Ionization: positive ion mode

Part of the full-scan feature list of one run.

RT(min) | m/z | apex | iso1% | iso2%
0.23 | 158.962 | 7.3e1 | - | -
0.70 | 223.982 | 4.0e2 | - | -
0.70 | 640.829 | 2.7e2 | - | -
0.70 | 213.909 | 2.5e2 | - | -
0.70 | 639.829 | 2.1e2 | - | -
0.70 | 413.855 | 1.7e2 | - | -
0.70 | 672.776 | 1.2e2 | - | -
0.70 | 231.920 | 9.9e1 | - | -
0.70 | 270.936 | 6.7e1 | - | -
0.70 | 644.798 | 6.5e1 | - | -
0.71 | 110.003 | 7.6e2 | - | -
0.71 | 182.959 | 3.8e2 | - | -
0.71 | 111.012 | 3.0e2 | - | -
0.71 | 112.009 | 2.9e2 | - | -
0.71 | 200.968 | 2.8e2 | - | -
0.71 | 254.933 | 2.2e2 | - | -
0.71 | 382.906 | 1.8e2 | - | -
0.71 | 638.829 | 1.8e2 | - | -
0.71 | 671.781 | 1.7e2 | - | -
0.71 | 641.819 | 1.6e2 | - | -
0.71 | 114.992 | 1.6e2 | - | -
0.71 | 642.825 | 1.5e2 | - | -
0.71 | 184.959 | 1.5e2 | - | -
0.71 | 670.778 | 1.4e2 | - | -
0.71 | 384.904 | 1.4e2 | - | -
0.71 | 183.961 | 1.3e2 | - | -
0.71 | 128.022 | 1.3e2 | - | -
0.71 | 151.038 | 9.7e1 | - | -
0.71 | 112.972 | 9.7e1 | - | -
0.71 | 410.898 | 9.6e1 | - | -
0.71 | 201.970 | 9.4e1 | - | -
0.71 | 255.933 | 7.5e1 | - | -
0.71 | 525.863 | 6.4e1 | - | -
0.71 | 416.842 | 6.1e1 | - | -
0.71 | 269.938 | 6.0e1 | - | -
0.72 | 268.939 | 1.5e2 | - | -
0.72 | 128.024 | 1.3e2 | - | -
0.72 | 415.853 | 9.2e1 | - | -
0.73 | 140.963 | 2.4e2 | - | -
0.74 | 214.908 | 8.2e1 | - | -
0.75 | 320.852 | 3.9e2 | - | -
0.77 | 510.746 | 5.1e2 | - | -
0.77 | 426.795 | 3.6e2 | - | -
0.77 | 494.775 | 3.4e2 | - | -
0.77 | 258.891 | 2.1e2 | - | -
0.77 | 578.725 | 2.0e2 | - | -
0.77 | 512.743 | 1.8e2 | - | -
0.77 | 410.824 | 1.8e2 | - | -
0.77 | 730.656 | 1.4e2 | - | -
0.77 | 830.584 | 1.4e2 | - | -
0.77 | 646.707 | 1.4e2 | - | -
0.77 | 478.802 | 1.4e2 | - | -
0.77 | 496.770 | 1.3e2 | - | -
0.77 | 562.752 | 9.4e1 | - | -
0.77 | 748.630 | 8.7e1 | - | -
0.78 | 274.861 | 1.2e3 | - | -
0.78 | 442.767 | 4.4e2 | - | -
0.78 | 190.908 | 4.1e2 | - | -
0.78 | 526.718 | 4.1e2 | - | -
0.78 | 276.861 | 3.3e2 | - | -
0.78 | 444.764 | 1.8e2 | - | -
0.78 | 678.651 | 1.5e2 | - | -
0.78 | 192.908 | 8.7e1 | - | -
0.78 | 680.645 | 8.4e1 | - | -
0.78 | 832.585 | 8.1e1 | - | -
0.79 | 290.832 | 2.4e3 | - | -
0.79 | 122.925 | 1.2e3 | - | -
0.79 | 292.833 | 8.2e2 | - | -
0.79 | 124.925 | 2.3e2 | - | -
0.79 | 544.689 | 1.1e2 | - | -
0.79 | 904.514 | 1.0e2 | - | -
0.79 | 206.877 | 1.6e3 | - | -
0.79 | 208.880 | 4.8e2 | - | -
0.79 | 458.738 | 2.5e2 | - | -
0.79 | 542.689 | 2.5e2 | - | -
0.79 | 460.739 | 1.4e2 | - | -
0.79 | 294.830 | 1.2e2 | - | -
0.79 | 214.836 | 1.1e2 | - | -
0.79 | 374.790 | 8.9e1 | - | -
0.82 | 185.029 | 1.0e3 | - | -
0.82 | 105.115 | 1.3e2 | - | -
0.82 | 196.869 | 1.0e2 | - | -
0.84 | 147.076 | 6.5e2 | - | -
0.84 | 305.123 | 1.0e2 | - | -
0.84 | 131.055 | 5.9e1 | - | -
0.85 | 130.048 | 5.2e2 | - | -
0.85 | 258.101 | 1.3e2 | - | -
0.85 | 148.057 | 6.0e2 | - | -
0.85 | 102.059 | 1.2e2 | - | -
0.85 | 149.064 | 6.7e1 | - | -
0.86 | 104.074 | 1.4e2 | - | -
0.87 | 215.009 | 1.1e2 | - | -
0.88 | 219.019 | 1.2e2 | - | -
0.89 | 203.048 | 1.5e2 | - | -
0.90 | 439.111 | 1.3e2 | - | -
0.90 | 197.004 | 7.7e1 | - | -
0.90 | 159.051 | 5.8e1 | - | -
0.90 | 138.055 | 2.8e2 | 12 | -
0.92 | 263.005 | 4.7e2 | - | -
0.92 | 293.049 | 4.5e2 | - | -
